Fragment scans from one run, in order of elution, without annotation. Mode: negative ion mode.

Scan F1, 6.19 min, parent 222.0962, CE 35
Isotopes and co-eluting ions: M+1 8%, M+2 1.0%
s (over 20%) at m/z 60.991 73.028 101.022.
m (5 to 20%) at m/z 57.033 59.012 59.984 71.012 130.049.
w (up to 5%) at m/z 87.007.

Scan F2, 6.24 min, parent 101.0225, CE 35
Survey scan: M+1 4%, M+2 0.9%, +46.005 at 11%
s (over 20%) at m/z 56.994 60.991.
m (5 to 20%) at m/z 57.033 71.012 73.028 83.012.
w (up to 5%) at m/z 101.022.

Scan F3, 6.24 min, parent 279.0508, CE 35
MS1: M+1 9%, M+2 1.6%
s (over 20%) at m/z 99.007 161.024 279.051.
m (5 to 20%) at m/z 61.008 101.003 135.028.
w (up to 5%) at m/z 143.013 201.019 219.030.

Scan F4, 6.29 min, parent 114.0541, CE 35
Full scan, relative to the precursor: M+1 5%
s (over 20%) at m/z 114.054.
w (up to 5%) at m/z 66.033 71.012 112.038.

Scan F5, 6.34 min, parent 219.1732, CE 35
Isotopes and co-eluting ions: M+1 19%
s (over 20%) at m/z 219.173.
w (up to 5%) at m/z 60.991 74.023 84.043 99.043 102.054 135.028 142.049 157.010 160.059 175.020.

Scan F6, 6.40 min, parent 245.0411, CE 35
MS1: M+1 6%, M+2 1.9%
s (over 20%) at m/z 78.957 152.994 171.004 245.041.

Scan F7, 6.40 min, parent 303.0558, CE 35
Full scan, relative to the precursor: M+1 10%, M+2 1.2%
s (over 20%) at m/z 167.019.
m (5 to 20%) at m/z 124.013.

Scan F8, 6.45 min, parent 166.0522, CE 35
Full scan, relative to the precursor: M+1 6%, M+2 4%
s (over 20%) at m/z 79.955 124.013 166.052.
m (5 to 20%) at m/z 68.994.
w (up to 5%) at m/z 80.963 96.018.

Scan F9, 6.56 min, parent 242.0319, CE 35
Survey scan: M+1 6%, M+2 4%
s (over 20%) at m/z 124.005 182.011 242.032.
m (5 to 20%) at m/z 152.000.

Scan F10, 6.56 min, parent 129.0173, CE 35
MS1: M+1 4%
s (over 20%) at m/z 57.033 58.992 67.017 68.994 85.028.
m (5 to 20%) at m/z 55.017 68.049 71.012 73.028 74.023 83.012 129.017.

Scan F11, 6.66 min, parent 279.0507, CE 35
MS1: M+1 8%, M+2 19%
s (over 20%) at m/z 99.007 161.024 279.051.
m (5 to 20%) at m/z 61.009 101.003.
w (up to 5%) at m/z 135.027 143.013 201.019 219.030.

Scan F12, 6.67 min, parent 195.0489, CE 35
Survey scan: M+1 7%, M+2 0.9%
s (over 20%) at m/z 75.007 129.017 160.840 177.038 195.049.
m (5 to 20%) at m/z 59.012 71.012 72.991 87.007 89.023.
w (up to 5%) at m/z 85.028 99.007 135.028.

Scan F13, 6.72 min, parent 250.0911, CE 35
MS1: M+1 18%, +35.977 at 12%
s (over 20%) at m/z 68.049 88.039 130.049.
m (5 to 20%) at m/z 59.012 73.028 89.023 92.049 110.059.
w (up to 5%) at m/z 71.012 109.028.

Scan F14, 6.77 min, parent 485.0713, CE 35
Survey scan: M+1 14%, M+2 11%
s (over 20%) at m/z 242.032.
m (5 to 20%) at m/z 124.005 182.011.

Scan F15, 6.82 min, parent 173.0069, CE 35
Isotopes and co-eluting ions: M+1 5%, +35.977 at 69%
s (over 20%) at m/z 72.007 118.049 158.044.
m (5 to 20%) at m/z 71.012 74.023 78.957 87.007 114.054 115.002 131.981.
w (up to 5%) at m/z 113.058.

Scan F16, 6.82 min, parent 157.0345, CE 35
s (over 20%) at m/z 97.002 113.059 114.029.
m (5 to 20%) at m/z 71.023 72.007 112.036 114.060 118.049 157.035.
w (up to 5%) at m/z 129.997 132.013.

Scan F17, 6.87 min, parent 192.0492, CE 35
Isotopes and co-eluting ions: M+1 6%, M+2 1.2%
s (over 20%) at m/z 74.023 88.038 132.028.
m (5 to 20%) at m/z 86.023.
w (up to 5%) at m/z 192.049.

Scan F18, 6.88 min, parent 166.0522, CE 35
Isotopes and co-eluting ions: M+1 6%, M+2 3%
s (over 20%) at m/z 79.955 166.052.
m (5 to 20%) at m/z 68.994.
w (up to 5%) at m/z 80.963.

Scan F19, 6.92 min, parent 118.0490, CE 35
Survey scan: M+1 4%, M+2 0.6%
s (over 20%) at m/z 72.007 74.023 118.049.

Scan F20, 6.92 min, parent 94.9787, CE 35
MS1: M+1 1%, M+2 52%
s (over 20%) at m/z 76.968 94.979.

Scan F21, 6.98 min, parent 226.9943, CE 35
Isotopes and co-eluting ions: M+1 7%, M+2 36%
s (over 20%) at m/z 111.007 112.986.
m (5 to 20%) at m/z 57.033 68.996 71.012 83.012 85.028 99.007 129.017 142.996 173.007.
w (up to 5%) at m/z 155.081.

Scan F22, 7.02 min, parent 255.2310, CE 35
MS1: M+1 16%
s (over 20%) at m/z 78.957 182.057 255.231.
m (5 to 20%) at m/z 61.986 124.005 152.994 166.016 171.004.
w (up to 5%) at m/z 79.955 80.915 96.968 124.999 132.055.

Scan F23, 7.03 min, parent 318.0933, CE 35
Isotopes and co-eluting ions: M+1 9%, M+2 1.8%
s (over 20%) at m/z 60.991 78.957 124.999 152.994 171.004 197.020.
m (5 to 20%) at m/z 96.968 181.025 182.057 226.047.
w (up to 5%) at m/z 122.983.

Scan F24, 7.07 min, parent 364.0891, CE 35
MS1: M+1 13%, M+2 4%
s (over 20%) at m/z 124.005.

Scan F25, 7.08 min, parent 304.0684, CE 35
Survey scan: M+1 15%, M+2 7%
s (over 20%) at m/z 124.005.
m (5 to 20%) at m/z 79.955.

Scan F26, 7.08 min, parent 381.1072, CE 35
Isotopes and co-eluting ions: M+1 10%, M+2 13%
s (over 20%) at m/z 124.005.
w (up to 5%) at m/z 79.955.

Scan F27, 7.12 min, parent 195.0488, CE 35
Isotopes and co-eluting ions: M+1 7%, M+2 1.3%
s (over 20%) at m/z 75.007 129.017 177.038 195.049.
m (5 to 20%) at m/z 59.012 71.012 72.991 85.028 87.007 89.023.
w (up to 5%) at m/z 99.007 141.017 159.028.

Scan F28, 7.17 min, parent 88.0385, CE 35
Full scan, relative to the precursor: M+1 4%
s (over 20%) at m/z 88.039.
w (up to 5%) at m/z 59.012 71.012.

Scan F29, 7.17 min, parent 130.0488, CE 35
s (over 20%) at m/z 88.039.
m (5 to 20%) at m/z 128.033 130.049.

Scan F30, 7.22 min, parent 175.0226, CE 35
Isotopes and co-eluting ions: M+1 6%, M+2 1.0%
s (over 20%) at m/z 71.012 87.007 115.002 175.023.
m (5 to 20%) at m/z 59.012.

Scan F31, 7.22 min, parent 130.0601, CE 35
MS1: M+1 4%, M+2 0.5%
s (over 20%) at m/z 88.039.

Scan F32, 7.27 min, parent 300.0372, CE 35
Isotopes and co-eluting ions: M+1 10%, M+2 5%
s (over 20%) at m/z 124.005 175.023.
m (5 to 20%) at m/z 115.002.
w (up to 5%) at m/z 79.955.

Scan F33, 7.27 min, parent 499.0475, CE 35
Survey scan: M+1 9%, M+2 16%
s (over 20%) at m/z 124.005.

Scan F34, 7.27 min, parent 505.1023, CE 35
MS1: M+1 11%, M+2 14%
s (over 20%) at m/z 124.005.

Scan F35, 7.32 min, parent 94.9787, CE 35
s (over 20%) at m/z 76.968 94.979.

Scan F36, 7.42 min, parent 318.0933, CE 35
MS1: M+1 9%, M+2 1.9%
s (over 20%) at m/z 60.991 78.957 124.999 152.994 171.004 197.020.
m (5 to 20%) at m/z 96.968 126.001 181.025 182.057 226.047.
w (up to 5%) at m/z 122.983.

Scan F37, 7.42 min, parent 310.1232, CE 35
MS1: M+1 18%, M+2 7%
s (over 20%) at m/z 88.038 124.005 130.060.

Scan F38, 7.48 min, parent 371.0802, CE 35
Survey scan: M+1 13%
s (over 20%) at m/z 115.002 175.023 195.049.
m (5 to 20%) at m/z 71.012 75.007 87.007 99.007 129.017 159.028.
w (up to 5%) at m/z 177.038.

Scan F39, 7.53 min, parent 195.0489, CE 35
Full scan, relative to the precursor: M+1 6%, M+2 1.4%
s (over 20%) at m/z 75.007 99.007 129.017 159.028 195.049.
m (5 to 20%) at m/z 59.012 71.012 72.991 85.028 87.007 89.023 177.038.

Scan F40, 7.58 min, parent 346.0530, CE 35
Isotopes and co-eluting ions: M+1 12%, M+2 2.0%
s (over 20%) at m/z 78.957 96.968.
m (5 to 20%) at m/z 134.045.
w (up to 5%) at m/z 150.978.

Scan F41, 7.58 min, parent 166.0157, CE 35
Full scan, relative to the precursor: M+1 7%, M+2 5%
s (over 20%) at m/z 68.994 79.955 80.963.
m (5 to 20%) at m/z 74.022 78.957 80.955 81.951 82.959 89.041 124.005 127.049 137.009 150.016.
w (up to 5%) at m/z 100.029 118.039 136.005.

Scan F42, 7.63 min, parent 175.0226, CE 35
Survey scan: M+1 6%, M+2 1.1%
s (over 20%) at m/z 71.012 87.007 115.002 175.023.
m (5 to 20%) at m/z 59.012.

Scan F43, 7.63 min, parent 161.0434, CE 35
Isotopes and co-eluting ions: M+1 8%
s (over 20%) at m/z 59.040 96.964 101.050 103.001 124.005.
m (5 to 20%) at m/z 57.033 58.036 59.012 71.012 75.007 99.043 100.047 101.023 103.029 135.043 149.885.

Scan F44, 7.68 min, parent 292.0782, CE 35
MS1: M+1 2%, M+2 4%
s (over 20%) at m/z 168.023.
m (5 to 20%) at m/z 79.955 80.963.
w (up to 5%) at m/z 124.005.

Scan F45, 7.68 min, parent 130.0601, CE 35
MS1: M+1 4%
s (over 20%) at m/z 88.039.
m (5 to 20%) at m/z 70.028 113.034 114.018.
w (up to 5%) at m/z 95.023.

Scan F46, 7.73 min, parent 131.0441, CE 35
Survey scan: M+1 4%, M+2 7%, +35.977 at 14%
s (over 20%) at m/z 59.012 59.961 71.012 72.991 80.963 89.042 90.969 116.023.

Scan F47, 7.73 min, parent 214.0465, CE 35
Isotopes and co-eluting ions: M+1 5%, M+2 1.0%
s (over 20%) at m/z 78.957 140.010 152.994 214.047.

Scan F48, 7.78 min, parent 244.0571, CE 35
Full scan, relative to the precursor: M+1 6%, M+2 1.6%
s (over 20%) at m/z 60.991 78.957 95.960 96.968 122.983.
m (5 to 20%) at m/z 152.010.

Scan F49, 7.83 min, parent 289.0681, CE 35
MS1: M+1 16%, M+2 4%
s (over 20%) at m/z 166.016 168.023.
m (5 to 20%) at m/z 79.955 80.963 124.005 167.019 168.011 169.014.

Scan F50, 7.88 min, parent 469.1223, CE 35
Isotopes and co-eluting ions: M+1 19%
s (over 20%) at m/z 166.016.

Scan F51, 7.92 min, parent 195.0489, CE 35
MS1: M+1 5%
s (over 20%) at m/z 75.007 129.017 195.049.
m (5 to 20%) at m/z 59.012 71.012 72.991 78.957 85.027 87.007 89.023 99.007 159.028 177.038.

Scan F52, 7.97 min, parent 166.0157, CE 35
s (over 20%) at m/z 68.994 78.957 79.956.
m (5 to 20%) at m/z 80.963 95.960 96.968 100.038.
w (up to 5%) at m/z 152.010.

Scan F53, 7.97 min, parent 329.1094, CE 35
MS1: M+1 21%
s (over 20%) at m/z 102.054 128.033 146.044.

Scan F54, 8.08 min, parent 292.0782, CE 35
s (over 20%) at m/z 168.023.
m (5 to 20%) at m/z 79.955 80.963 124.005.

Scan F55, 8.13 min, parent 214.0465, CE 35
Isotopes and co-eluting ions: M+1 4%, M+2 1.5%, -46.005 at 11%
s (over 20%) at m/z 78.957 140.010 152.994 214.047.

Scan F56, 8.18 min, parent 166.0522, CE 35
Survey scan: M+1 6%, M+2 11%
s (over 20%) at m/z 78.957 100.038.
m (5 to 20%) at m/z 81.951 82.959 98.023 126.001.
w (up to 5%) at m/z 68.994 79.955 110.983.

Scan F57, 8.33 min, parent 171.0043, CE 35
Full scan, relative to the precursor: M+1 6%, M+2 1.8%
s (over 20%) at m/z 88.038 130.049.
m (5 to 20%) at m/z 58.028 59.012 71.012 78.957 112.038 114.018 115.002.
w (up to 5%) at m/z 156.028.

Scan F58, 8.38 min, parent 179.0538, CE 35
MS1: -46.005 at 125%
s (over 20%) at m/z 53.899 58.976 59.012 65.917 70.990 71.012 79.955 80.963 87.007 89.023 90.922 108.932 179.054.
m (5 to 20%) at m/z 50.907.

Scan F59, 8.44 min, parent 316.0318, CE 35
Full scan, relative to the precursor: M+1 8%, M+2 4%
s (over 20%) at m/z 124.005 219.990 298.022.
m (5 to 20%) at m/z 80.963 152.000 238.001.
w (up to 5%) at m/z 262.001.

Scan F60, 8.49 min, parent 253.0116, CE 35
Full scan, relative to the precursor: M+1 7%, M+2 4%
s (over 20%) at m/z 124.005 209.022.
m (5 to 20%) at m/z 106.979 149.985 152.000 253.011.
w (up to 5%) at m/z 79.955 80.963.

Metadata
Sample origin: Mus musculus
Acquired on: Thermo Q Exactive Orbitrap
Time: embryonic day 15
Genotype: Akita diabetic dam
Material: fetal brain
Health: diabetic pregnancy (hyperglycemic)
Treatment: 13C-glucose infusion of dam for 3 hours
Run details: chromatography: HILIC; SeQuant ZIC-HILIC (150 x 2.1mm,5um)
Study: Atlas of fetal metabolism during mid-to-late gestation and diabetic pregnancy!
